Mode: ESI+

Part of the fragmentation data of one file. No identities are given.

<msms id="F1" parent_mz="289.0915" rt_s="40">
<masses>289.0917</masses>
<heights>999</heights>
</msms>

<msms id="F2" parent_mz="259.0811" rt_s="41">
<masses>257.0764 259.0811</masses>
<heights>56 999</heights>
</msms>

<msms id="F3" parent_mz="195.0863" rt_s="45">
<masses>195.0863</masses>
<heights>999</heights>
</msms>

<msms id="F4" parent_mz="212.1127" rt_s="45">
<masses>212.1129</masses>
<heights>999</heights>
</msms>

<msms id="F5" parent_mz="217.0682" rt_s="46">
<masses>217.0683</masses>
<heights>999</heights>
</msms>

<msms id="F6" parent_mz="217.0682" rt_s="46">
<masses>70.0658 129.8418 199.0157 217.0682</masses>
<heights>60 50 72 999</heights>
</msms>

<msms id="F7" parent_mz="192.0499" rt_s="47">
<masses>192.0501</masses>
<heights>999</heights>
</msms>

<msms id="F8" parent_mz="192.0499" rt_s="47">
<masses>59.7640 73.3965 96.8352 105.9536 119.0492 160.6301</masses>
<heights>286 405 999 294 577 405</heights>
</msms>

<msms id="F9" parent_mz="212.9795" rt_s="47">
<masses>212.9795</masses>
<heights>999</heights>
</msms>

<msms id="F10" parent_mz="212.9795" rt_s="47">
<masses>56.9657 70.0659 73.0214 73.0252 85.0290 86.0324 124.9912 126.0254 135.0319 140.9863 143.0017 146.0535 158.9965 161.0127 177.0070 186.9910 194.0151</masses>
<heights>999 296 215 252 354 226 182 132 161 482 540 247 649 278 201 170 124</heights>
</msms>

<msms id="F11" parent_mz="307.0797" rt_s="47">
<masses>307.0792</masses>
<heights>999</heights>
</msms>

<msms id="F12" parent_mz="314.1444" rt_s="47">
<masses>314.1445</masses>
<heights>999</heights>
</msms>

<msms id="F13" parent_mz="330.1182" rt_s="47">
<masses>330.1187</masses>
<heights>999</heights>
</msms>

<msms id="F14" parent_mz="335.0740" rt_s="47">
<masses>335.0739</masses>
<heights>999</heights>
</msms>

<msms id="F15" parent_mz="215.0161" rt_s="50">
<masses>215.0162</masses>
<heights>999</heights>
</msms>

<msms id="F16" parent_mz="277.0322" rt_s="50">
<masses>277.0322</masses>
<heights>999</heights>
</msms>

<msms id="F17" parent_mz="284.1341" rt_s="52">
<masses>284.1341</masses>
<heights>999</heights>
</msms>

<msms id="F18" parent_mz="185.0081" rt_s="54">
<masses>185.0082</masses>
<heights>999</heights>
</msms>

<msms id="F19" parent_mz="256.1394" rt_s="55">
<masses>256.1396</masses>
<heights>999</heights>
</msms>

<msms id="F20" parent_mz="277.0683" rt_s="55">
<masses>277.0684</masses>
<heights>999</heights>
</msms>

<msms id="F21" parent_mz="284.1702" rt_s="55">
<masses>284.1703</masses>
<heights>999</heights>
</msms>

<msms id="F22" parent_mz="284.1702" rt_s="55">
<masses>70.9218 72.8214 78.8670 88.6023 96.8320 96.8385 112.0820 242.0669</masses>
<heights>323 999 333 324 731 790 315 367</heights>
</msms>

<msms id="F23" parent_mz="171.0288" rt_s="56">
<masses>171.0288</masses>
<heights>999</heights>
</msms>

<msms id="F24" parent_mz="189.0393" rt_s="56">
<masses>189.0393</masses>
<heights>999</heights>
</msms>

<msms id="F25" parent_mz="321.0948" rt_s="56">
<masses>319.0996 321.0946</masses>
<heights>109 999</heights>
</msms>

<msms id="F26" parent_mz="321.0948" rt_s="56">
<masses>51.9409 84.8724 113.9643 312.3495 321.0906</masses>
<heights>91 83 166 111 999</heights>
</msms>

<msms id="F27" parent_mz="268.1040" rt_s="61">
<masses>268.1040</masses>
<heights>999</heights>
</msms>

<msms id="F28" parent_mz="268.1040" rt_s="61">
<masses>136.0619 268.1039</masses>
<heights>999 184</heights>
</msms>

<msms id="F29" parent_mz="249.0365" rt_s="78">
<masses>101.0082 113.0086 119.0190 129.0033 131.0192 143.0190 147.0138 153.0034 155.0189 159.0138 161.0296 171.0134 173.0294 177.0241 189.0242 219.0352 221.0507 231.0363</masses>
<heights>219 129 97 999 66 554 575 87 565 330 126 102 279 60 593 59 146 66</heights>
</msms>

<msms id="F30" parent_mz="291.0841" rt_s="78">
<masses>291.0841</masses>
<heights>999</heights>
</msms>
